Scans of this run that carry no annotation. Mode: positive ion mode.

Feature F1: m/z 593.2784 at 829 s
SMALL, below 20%: 590.4761 590.3368 531.4222 505.3806 491.2099 461.2245 430.2239 418.2152 382.2718 345.1694 317.2794 317.2043 311.2998 310.3092 295.1597 266.9961 257.7716 249.1526 249.0711 234.1337 228.1958 221.1214 217.0776 189.0586 149.0929 149.0546
LARGE, above 20% of base peak: 593.2799 591.2960

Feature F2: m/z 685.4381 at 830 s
SMALL, below 20%: 469.0029 439.2532 408.2133 361.2339 331.2593 323.1415 311.1947 293.0686 289.2578 251.0956 249.0226 235.0997 233.0744 233.0154 193.0812 179.1025 159.0695 153.0864 136.0473 98.1031
LARGE, above 20% of base peak: 685.4357 683.5436 683.3745 682.2693 681.7001 527.4026 385.1893 251.1280

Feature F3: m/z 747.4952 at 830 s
SMALL, below 20%: 745.3926 744.6044 743.4678 599.5191 587.4966 533.8150 411.2040 401.1900 340.3053 329.2115 326.1634 317.7673 295.1499 266.2802 257.2010 255.1219 251.1268 241.0603 216.0381 211.0817 192.0724 183.0390 152.0802
LARGE, above 20% of base peak: 747.4995 745.5710 744.4568 151.0709 148.9973

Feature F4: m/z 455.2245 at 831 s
SMALL, below 20%: 452.2825 413.7321 365.2046 364.7185 361.2741 300.1130 284.2615 279.1357 270.3184 251.8121 251.1277 219.0044 183.0661 181.1613 178.0951 173.0105 165.0845 149.0596 137.0712
LARGE, above 20% of base peak: 453.3289 453.2162 383.2509 327.1455 295.1569 221.1178 195.0939 187.0314 123.0408

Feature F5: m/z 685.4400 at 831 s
SMALL, below 20%: 683.5468 683.3568 651.1925 438.7105 413.2154 369.1727 352.1408 335.2522 329.1622 295.1489 294.3115 265.0929 261.2316 253.1323 236.9740 223.0912 211.1093 195.0960 189.1255 109.1033 93.0315 83.0849
LARGE, above 20% of base peak: 685.4397 683.4528 537.3881 331.2615 179.0690 123.0421

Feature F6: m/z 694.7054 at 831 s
SMALL, below 20%: 692.4266 692.3090 611.6580 530.3514 331.1729 323.1780 300.3196 279.1237 270.2792 269.1414 263.2595 239.1216 238.1089 214.0594 195.0731 167.0686 151.0411 123.0406 122.1013
LARGE, above 20% of base peak: 694.7026 692.5607 691.5641 691.3484 675.6070 463.3517 312.3298 297.1271 281.3099

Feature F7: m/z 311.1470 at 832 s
SMALL, below 20%: 309.2706 309.2088 297.2544 291.1550 286.0100 267.1594 253.0684 250.1117 241.0886 217.0425 209.1177 205.0840 193.0790 181.0874 169.0487 164.1329 153.0565 147.1059 123.0356 115.0771 105.0391
LARGE, above 20% of base peak: 311.1426 309.1660 309.1272 237.1066 195.1036

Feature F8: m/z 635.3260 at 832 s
SMALL, below 20%: 633.5510 633.3860 578.2764 562.2834 534.2867 493.2511 491.2461 408.9229 359.1649 335.2216 323.2648 311.1360 309.1254 291.1859 265.2568 256.1216 237.1098 225.1330 187.1494 169.9935 167.0349 161.1358 139.0732
LARGE, above 20% of base peak: 635.3228 633.4816 633.1484 561.2898 447.2064

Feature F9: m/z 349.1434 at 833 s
SMALL, below 20%: 347.2524 347.2395 347.1863 347.1486 347.1099 331.1978 316.7021 293.2334 293.1745 293.1367 291.2047 291.1166 283.1280 251.7404 249.1446 236.0858 233.1174 221.1251 211.1315 205.0827 204.9966 193.0867 181.0945 165.0529 152.0729 133.0224 124.0815
LARGE, above 20% of base peak: 349.1448

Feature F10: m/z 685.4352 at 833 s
LARGE, above 20% of base peak: 685.4288 683.6460 683.5751 683.5139 683.4487 682.7662 682.3392 681.6713 639.5755 627.5220 613.5020 399.1991 341.1509 331.2635 323.1483 322.2851 311.1553 277.1428 266.9966 252.0799 239.1078 226.0782 207.0536 184.0345 175.1410 141.0912 123.0405 101.0697

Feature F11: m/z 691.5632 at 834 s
SMALL, below 20%: 689.3469 646.9849 544.3849 528.1180 475.3224 417.0603 298.3102 296.3205 295.1863 294.3033 206.1139 163.1122 152.9995 149.0181 136.0313 119.0053 118.0855 108.0893
LARGE, above 20% of base peak: 691.5618 689.5674 689.4886 688.3462 677.5806 675.5888 463.3473 349.1808 292.2986 197.0802

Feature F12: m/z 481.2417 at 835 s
SMALL, below 20%: 478.2185 407.8243 395.2462 345.1514 308.1708 294.1381 281.0803 279.1588 267.1138 249.1351 209.0752 193.0864 181.0802 165.0903 141.1629
LARGE, above 20% of base peak: 481.2485 479.3512 479.2556 479.2231 295.1532 237.1112 219.1042 209.1123 177.0878 165.0545 140.0768 123.0421 83.0855

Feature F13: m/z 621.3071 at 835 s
SMALL, below 20%: 619.5712 619.3031 619.0853 618.3768 601.3936 562.2863 561.2867 540.0022 533.3350 492.2673 487.2565 460.2338 446.2117 445.1974 433.2286 408.2430 405.2303 387.1686 377.2614 311.2975 270.1143 235.1313 228.9646 215.1103 211.9313 123.0405 95.0916
LARGE, above 20% of base peak: 621.3163

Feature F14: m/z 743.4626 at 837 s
SMALL, below 20%: 741.2925 741.0191 648.0847 609.5599 595.4636 443.2529 439.1792 411.1793 410.2515 362.1413 339.1362 320.1878 301.2126 297.1171 191.1141 191.0889 181.0816 117.0925
LARGE, above 20% of base peak: 743.4570 741.8176 741.6484 741.6033 617.4437 383.1801 325.1648 267.1216 149.0003 123.0391

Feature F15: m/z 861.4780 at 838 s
SMALL, below 20%: 859.4359 859.4001 858.6630 858.0915 802.8961 702.9777 681.4840 678.9484 605.2369 584.2603 583.2516 581.0360 555.4277 505.0688 330.0323 329.0418 301.2170 297.1742 295.1198 270.9905 219.1363 210.9645 205.1556 198.9636 181.1573 180.0737 123.0450
LARGE, above 20% of base peak: 861.4791

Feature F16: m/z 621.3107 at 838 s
SMALL, below 20%: 619.3224 618.4664 618.1649 533.2527 505.2311 503.4113 489.3820 461.2390 451.2137 449.2576 447.3874 447.2149 445.1975 431.1920 418.2030 407.2242 351.1117 350.3021 345.2717 340.3606 311.2924 237.1158 169.0619 153.9385 153.0533 123.0424
LARGE, above 20% of base peak: 621.3045 561.2844

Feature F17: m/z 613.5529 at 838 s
SMALL, below 20%: 611.5549 611.3456 610.4382 610.3394 599.3121 574.4672 423.2338 367.2162 352.1674 309.1836 281.0982 255.1196 253.1804 248.0199 237.1457 237.1128 221.1174 183.1020 181.0868 168.1088 165.0907 163.0724 123.0410 122.0374 93.0684 80.0264
LARGE, above 20% of base peak: 613.5560 611.3077

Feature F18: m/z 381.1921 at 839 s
SMALL, below 20%: 379.3075 280.1117 268.2463 256.9832 253.1043 251.1255 237.1144 237.0856 230.1233 224.1044 223.0910 214.9576 197.0778 193.0770 187.0346 169.0449 165.0499 123.0447 94.0408
LARGE, above 20% of base peak: 379.1706 321.1667 314.1440 313.1478 233.1491 209.0811 179.0638 177.0860 137.0567

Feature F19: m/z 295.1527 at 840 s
SMALL, below 20%: 293.1786 279.2265 256.2631 251.1248 250.9982 238.1145 237.1481 237.1119 235.1297 229.0682 223.0903 221.1072 196.1054 195.1004 195.0440 194.0757 181.0862 177.0870 174.1376 165.0884 141.0900 123.0386 115.9632 107.0454 100.9567
LARGE, above 20% of base peak: 295.1529 293.1407 179.0659

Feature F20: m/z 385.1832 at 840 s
SMALL, below 20%: 327.1581 311.1497 280.1762 268.1397 239.1268 238.1139 209.0898 181.0883 181.0465 179.1055 177.0934 169.0468 165.1359 165.0921 163.1453 163.0725 139.0374 137.0625 124.0499 121.0597
LARGE, above 20% of base peak: 385.1853 383.2065 383.1670 255.1204 253.1037 237.1164 197.0830 123.0414

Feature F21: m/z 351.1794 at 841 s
SMALL, below 20%: 348.1950 291.1657 289.1685 279.1223 272.0551 265.1457 249.1051 239.0869 221.1215 221.0867 209.0503 179.1346 177.0705 166.1709 140.1063 139.0219 115.9650 99.0434
LARGE, above 20% of base peak: 351.1791 349.2426 349.1988 349.1437 293.1369 237.1104 233.1111 179.0687 123.0421 101.0611

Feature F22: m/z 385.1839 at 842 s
SMALL, below 20%: 349.2148 339.3598 315.1414 313.1387 311.1871 297.1516 221.0811 197.0791 195.0987 193.0814 184.0726 155.1833 155.0661 121.0600 103.0539 95.0469
LARGE, above 20% of base peak: 385.1853 383.1963 383.1737 383.1386 293.1746 255.1208 251.1284 237.1095 183.0645 181.0831 137.0597 123.0405

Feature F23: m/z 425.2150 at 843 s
SMALL, below 20%: 423.2792 331.2657 309.1556 297.1214 295.1288 284.9970 277.1428 266.1439 253.1068 252.1440 251.1312 249.1142 239.1120 237.1125 223.0955 221.0746 219.0939 193.0874 182.0866 181.0847 177.0911 163.0701 121.0634 104.0722 100.0484
LARGE, above 20% of base peak: 425.2187 423.2354 195.0988

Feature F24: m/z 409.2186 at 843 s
SMALL, below 20%: 407.2455 406.3025 349.2011 349.1566 333.2033 294.1126 293.1372 289.1705 247.1034 238.1148 237.1098 235.1306 227.1377 225.0720 223.0926 219.1398 207.1045 207.0278 205.0840 181.0458 177.0837 165.0536 123.0408
LARGE, above 20% of base peak: 409.2184 407.2039 335.1855 209.0784 193.0822

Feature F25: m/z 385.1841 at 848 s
SMALL, below 20%: 339.1816 324.1965 322.3146 311.1476 197.0788 195.1013 179.0693 163.0745 141.0889 138.0654 121.0630
LARGE, above 20% of base peak: 385.1795 383.2318 383.2019 383.1645 345.2413 324.0702 295.1541 255.1198 249.1100 222.1568 210.0758 169.0473 164.0819 137.0574 125.0210 123.0442 81.0319

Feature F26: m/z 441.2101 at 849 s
SMALL, below 20%: 424.1153 412.1900 398.0952 307.1542 296.1509 289.1115 283.1173 252.1284 235.1290 213.1484 197.0782 138.0682 134.0337 121.0617 95.0849 95.0480
LARGE, above 20% of base peak: 441.2108 439.2292 384.1871 380.2210 311.1509 293.1522 267.1175 239.0897 237.1133 181.0844 137.0574 123.0416

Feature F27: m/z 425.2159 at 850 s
SMALL, below 20%: 423.1630 423.1400 366.1290 355.1367 353.1952 335.2183 309.1300 301.1182 295.1681 268.1298 237.1129 235.1356 235.0964 197.0736 191.0630 189.0714 181.0808 165.0894 165.0542 135.0419 113.0590 82.0252
LARGE, above 20% of base peak: 425.2157 423.2086 193.0833 151.0721 137.0566 123.0420

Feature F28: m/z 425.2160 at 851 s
SMALL, below 20%: 422.1547 395.0295 379.3744 351.1784 349.1549 348.2954 337.1550 295.1533 277.1422 251.1265 237.1161 221.0743 207.1341 196.0679 181.0853 177.0936 175.1022 169.0453 165.1646 137.0571 136.0877 124.0446
LARGE, above 20% of base peak: 425.2169 423.2433 423.1956 293.1309 253.0980 123.0422

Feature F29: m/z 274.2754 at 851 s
SMALL, below 20%: 272.2239 257.2711 256.2669 256.1653 230.2513 224.1158 218.1649 161.0780 139.0738 128.9934 106.0898 88.0765
LARGE, above 20% of base peak: 274.2764

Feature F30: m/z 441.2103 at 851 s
SMALL, below 20%: 383.1648 369.1890 335.1047 311.1492 281.0900 273.0529 268.1081 251.1239 240.0883 239.0917 223.1313 195.1084 193.0886 183.0655 179.0690 139.0732 139.0383 123.0411 89.9656
LARGE, above 20% of base peak: 441.2133 439.2298 439.1918 355.1688 309.1314 267.1219 237.1143 225.0724 197.0757

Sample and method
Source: Citrus sinensis
Mass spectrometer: maXis 4G
Preparation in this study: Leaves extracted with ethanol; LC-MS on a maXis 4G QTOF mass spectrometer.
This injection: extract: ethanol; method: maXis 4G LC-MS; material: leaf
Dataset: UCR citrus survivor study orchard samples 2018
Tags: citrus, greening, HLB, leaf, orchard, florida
